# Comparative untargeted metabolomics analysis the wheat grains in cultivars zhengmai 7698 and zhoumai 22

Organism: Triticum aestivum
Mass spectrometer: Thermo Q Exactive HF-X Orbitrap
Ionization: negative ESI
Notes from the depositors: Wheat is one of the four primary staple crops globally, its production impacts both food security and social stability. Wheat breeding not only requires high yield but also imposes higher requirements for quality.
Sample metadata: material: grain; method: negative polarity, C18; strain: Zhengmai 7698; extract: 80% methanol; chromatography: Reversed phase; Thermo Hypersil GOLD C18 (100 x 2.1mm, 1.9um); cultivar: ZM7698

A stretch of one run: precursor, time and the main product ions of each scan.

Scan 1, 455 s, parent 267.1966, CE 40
strong (>30%): 267.197 226.993
medium (5-30%): 249.189 247.003 223.208 221.155 218.990 216.992 216.790 216.756 206.989 199.000 178.995 155.168 140.996 98.956 74.875

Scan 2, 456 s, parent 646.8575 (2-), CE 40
strong (>30%): 217.512
medium (5-30%): 1261.123 581.190 575.162 509.957 301.008 300.974 136.196 120.482 106.191

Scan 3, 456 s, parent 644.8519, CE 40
strong (>30%): 301.014 300.971
medium (5-30%): 460.475 73.072 65.014

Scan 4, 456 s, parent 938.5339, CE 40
strong (>30%): 459.103 301.016 300.975 289.941 163.192

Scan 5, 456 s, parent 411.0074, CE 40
strong (>30%): 411.003 370.997 301.004 215.847 215.820
medium (5-30%): 390.990 381.258 379.039 350.994 252.054 206.900 96.060

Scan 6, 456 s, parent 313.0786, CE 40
strong (>30%): 300.985 176.961 174.958 91.021
medium (5-30%): 295.230 293.004 273.000 264.991 252.993 225.001 216.991 206.991 180.992 146.962 141.128 85.950 74.990 59.013

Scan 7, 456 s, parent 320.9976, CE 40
strong (>30%): 320.998 301.005 280.986 254.988 252.992 240.991 174.957
medium (5-30%): 272.998 146.962 137.163 92.969 91.986 90.113 68.996

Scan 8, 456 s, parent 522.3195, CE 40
strong (>30%): 522.322 297.244 249.964 248.961 113.988 112.984
medium (5-30%): 376.333 317.953 316.950 300.983 299.004 282.929 180.974 78.958

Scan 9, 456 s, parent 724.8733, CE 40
strong (>30%): 300.990 214.922 214.895
medium (5-30%): 601.920 263.303 112.857 79.960

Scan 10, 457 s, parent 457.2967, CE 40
strong (>30%): 457.294 301.018 300.976
medium (5-30%): 436.999 417.001 413.312 389.892 218.097 167.165 107.050

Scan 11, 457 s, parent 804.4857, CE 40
strong (>30%): 281.248
medium (5-30%): 744.560 555.469 480.458 300.995 279.238 257.107 255.237 242.824 210.186 198.841 153.038 78.959

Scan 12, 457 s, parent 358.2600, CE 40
strong (>30%): 301.001 215.089 215.063
medium (5-30%): 89.068

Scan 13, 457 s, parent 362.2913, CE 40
strong (>30%): 294.216 158.978
medium (5-30%): 316.199 308.828 301.003 276.209 249.121 240.191 226.967 158.085 130.984

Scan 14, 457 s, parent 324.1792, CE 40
strong (>30%): 256.192 214.811 74.024
medium (5-30%): 300.973 211.047

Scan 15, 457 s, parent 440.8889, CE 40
strong (>30%): 304.915 174.955 146.960
medium (5-30%): 428.689 353.079 301.000 270.181 231.742 208.104

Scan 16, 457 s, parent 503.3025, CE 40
strong (>30%): 301.017 300.975
medium (5-30%): 463.002 174.957 107.006 60.940

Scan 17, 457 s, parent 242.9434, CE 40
strong (>30%): 174.955 146.960
medium (5-30%): 118.965
weak (<5%): 197.190 160.976

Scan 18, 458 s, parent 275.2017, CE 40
strong (>30%): 275.201
medium (5-30%): 254.991 235.003 226.995 214.995 206.989 206.900 178.993
weak (<5%): 178.882 140.996 139.002 118.883

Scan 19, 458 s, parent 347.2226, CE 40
strong (>30%): 347.223
medium (5-30%): 326.990 306.984 300.988 278.988 240.990 172.039
weak (<5%): 266.989 201.118 158.925 127.040 93.927 92.081

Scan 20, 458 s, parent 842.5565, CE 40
strong (>30%): 431.770 300.999
medium (5-30%): 380.450 229.782 175.803 90.058

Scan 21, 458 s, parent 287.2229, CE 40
strong (>30%): 287.223 266.990 218.982 59.013
medium (5-30%): 247.002 238.998 227.203 226.995 216.992 206.989 202.994 190.992 182.989 178.994 140.996 133.009 116.995 89.024

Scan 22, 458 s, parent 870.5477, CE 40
strong (>30%): 301.005 300.949 261.738 230.956 102.011 100.906 95.067

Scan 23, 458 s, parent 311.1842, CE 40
strong (>30%): 174.955 146.960
medium (5-30%): 243.196 242.944 118.965

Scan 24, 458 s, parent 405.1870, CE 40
strong (>30%): 300.981 214.141 214.115 112.986
medium (5-30%): 385.001 365.001 337.201 324.995 301.015 291.197 269.216 240.992 198.988 178.802 150.041 132.979 87.895

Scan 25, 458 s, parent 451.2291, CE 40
strong (>30%): 383.247 315.259 301.005 178.965 178.949 152.997 112.986 110.975
medium (5-30%): 431.009 337.193 175.119 158.906 150.954 76.983 53.073

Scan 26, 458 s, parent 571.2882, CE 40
strong (>30%): 571.289 301.007 255.235
medium (5-30%): 300.965 152.996 127.888 111.906

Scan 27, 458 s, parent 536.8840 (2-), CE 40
strong (>30%): 339.327 216.815 112.985
medium (5-30%): 780.489 651.636 517.008 476.990 416.991 352.984 340.336 316.952 301.003 300.964 265.151 248.963 216.841 214.050 78.958

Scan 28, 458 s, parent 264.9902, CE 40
strong (>30%): 96.959
medium (5-30%): 264.994 244.987 216.989 178.994 112.986
weak (<5%): 225.000 156.991 95.952 79.957

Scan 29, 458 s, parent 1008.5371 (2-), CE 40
strong (>30%): 1133.286 301.001 300.945 221.625 221.604
medium (5-30%): 1795.662 813.277

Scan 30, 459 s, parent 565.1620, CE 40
strong (>30%): 300.981 214.193
medium (5-30%): 485.149 415.194 361.203 264.288 157.012 112.986 89.024
